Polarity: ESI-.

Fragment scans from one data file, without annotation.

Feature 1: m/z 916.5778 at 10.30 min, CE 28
DOMINANT (50-100%): 79.9564, 916.5766
MAJOR (20-50%): 836.6201
MINOR (5-20%): 258.0201, 299.1649, 314.1891, 442.2717, 443.2805, 457.2958, 806.5698, 837.6230
TRACE (0-5%): 821.5976

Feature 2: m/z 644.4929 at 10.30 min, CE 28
DOMINANT (50-100%): 364.2530, 378.2685, 644.4936
MINOR (5-20%): 365.2560, 379.2717
TRACE (0-5%): 392.2841

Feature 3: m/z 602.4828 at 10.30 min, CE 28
DOMINANT (50-100%): 602.4828
TRACE (0-5%): 66.9405, 66.9446, 67.0560, 80.9641, 347.2256

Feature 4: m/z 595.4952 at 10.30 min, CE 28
DOMINANT (50-100%): 595.4946
MINOR (5-20%): 279.2333, 297.2435, 315.2539, 577.4839, 593.4803

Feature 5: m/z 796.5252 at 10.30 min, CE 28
DOMINANT (50-100%): 796.5259
MAJOR (20-50%): 96.9591
TRACE (0-5%): 542.3006, 794.5401

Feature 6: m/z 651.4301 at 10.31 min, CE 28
DOMINANT (50-100%): 651.4332
MAJOR (20-50%): 96.9591
MINOR (5-20%): 367.1587, 381.2111
TRACE (0-5%): 79.9564, 80.9641, 350.2372, 364.2527, 368.1616, 649.4276

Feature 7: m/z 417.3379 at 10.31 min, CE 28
DOMINANT (50-100%): 417.3383
MAJOR (20-50%): 164.0709
MINOR (5-20%): 139.1118, 147.0442, 389.3410, 399.3281

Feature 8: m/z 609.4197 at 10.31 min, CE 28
DOMINANT (50-100%): 609.4195
MAJOR (20-50%): 96.9592
MINOR (5-20%): 353.1794
TRACE (0-5%): 79.9564, 354.1818

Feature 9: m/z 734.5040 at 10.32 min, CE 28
DOMINANT (50-100%): 734.5042
MAJOR (20-50%): 478.2632
MINOR (5-20%): 479.2664
TRACE (0-5%): 480.2760

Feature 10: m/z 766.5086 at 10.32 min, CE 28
DOMINANT (50-100%): 764.5458, 766.5098
MAJOR (20-50%): 462.2689
MINOR (5-20%): 463.2726, 464.2832, 465.2862, 466.2870, 480.2790, 481.2815
TRACE (0-5%): 96.9590

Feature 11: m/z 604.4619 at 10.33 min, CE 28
DOMINANT (50-100%): 604.4623
MAJOR (20-50%): 96.9591
MINOR (5-20%): 602.4839

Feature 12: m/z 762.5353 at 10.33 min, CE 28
DOMINANT (50-100%): 762.5340
MAJOR (20-50%): 478.2633, 480.2780
MINOR (5-20%): 479.2669, 481.2808, 760.5193

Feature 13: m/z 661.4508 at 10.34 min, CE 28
DOMINANT (50-100%): 661.4510
MAJOR (20-50%): 96.9591
MINOR (5-20%): 379.1949
TRACE (0-5%): 364.2512, 380.1983, 381.2086

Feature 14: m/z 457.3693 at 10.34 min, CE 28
DOMINANT (50-100%): 457.3691
TRACE (0-5%): 50.8200

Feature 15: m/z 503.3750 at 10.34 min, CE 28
DOMINANT (50-100%): 457.3682
MAJOR (20-50%): 458.3709

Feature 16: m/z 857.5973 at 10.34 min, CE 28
DOMINANT (50-100%): 857.5977
TRACE (0-5%): 95.2924

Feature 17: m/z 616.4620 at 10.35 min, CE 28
DOMINANT (50-100%): 350.2369, 364.2527, 616.4616
MINOR (5-20%): 351.2402, 365.2556

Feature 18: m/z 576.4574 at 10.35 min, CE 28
DOMINANT (50-100%): 574.4511
MAJOR (20-50%): 576.4490
MINOR (5-20%): 63.9413, 96.9591
TRACE (0-5%): 333.2101

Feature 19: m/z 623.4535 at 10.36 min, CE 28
DOMINANT (50-100%): 623.4561

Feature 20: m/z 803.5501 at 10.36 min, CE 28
DOMINANT (50-100%): 803.5519
MAJOR (20-50%): 364.2528
MINOR (5-20%): 96.9591, 365.2559, 519.2777, 801.5691
TRACE (0-5%): 366.2514

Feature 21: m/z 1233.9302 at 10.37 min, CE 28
DOMINANT (50-100%): 350.2371, 364.2529, 616.4620
MAJOR (20-50%): 617.4651
MINOR (5-20%): 351.2402, 365.2559
TRACE (0-5%): 618.4659

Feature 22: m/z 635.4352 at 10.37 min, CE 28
DOMINANT (50-100%): 633.4981, 635.4267
MAJOR (20-50%): 96.9591
MINOR (5-20%): 364.2531, 365.2560, 366.2527, 379.1951, 407.2662
TRACE (0-5%): 353.1789

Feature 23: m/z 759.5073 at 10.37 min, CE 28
DOMINANT (50-100%): 478.2632, 759.5076
MAJOR (20-50%): 479.2669, 480.2780
MINOR (5-20%): 476.2481

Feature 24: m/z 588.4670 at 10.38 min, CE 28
DOMINANT (50-100%): 588.4670
TRACE (0-5%): 65.3833, 65.3872, 65.4987, 97.3393, 333.2110

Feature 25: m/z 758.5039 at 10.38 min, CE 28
DOMINANT (50-100%): 478.2632, 758.5037
MINOR (5-20%): 476.2462, 479.2663, 480.2784

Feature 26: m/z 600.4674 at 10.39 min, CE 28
DOMINANT (50-100%): 80.9642
MAJOR (20-50%): 600.4670
MINOR (5-20%): 518.4944

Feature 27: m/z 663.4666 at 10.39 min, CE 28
DOMINANT (50-100%): 663.4670
MAJOR (20-50%): 96.9592
MINOR (5-20%): 379.1950
TRACE (0-5%): 380.1985, 661.4503

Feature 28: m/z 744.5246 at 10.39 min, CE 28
DOMINANT (50-100%): 744.5247
MAJOR (20-50%): 462.2687
MINOR (5-20%): 463.2717
TRACE (0-5%): 464.2812, 465.2867, 742.5115

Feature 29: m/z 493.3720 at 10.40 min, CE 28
DOMINANT (50-100%): 493.3729
TRACE (0-5%): 54.8176, 54.8206, 54.9321, 96.9593

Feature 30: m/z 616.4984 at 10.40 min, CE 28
DOMINANT (50-100%): 616.4996
MINOR (5-20%): 96.9591
TRACE (0-5%): 80.9643, 347.2267, 364.2528
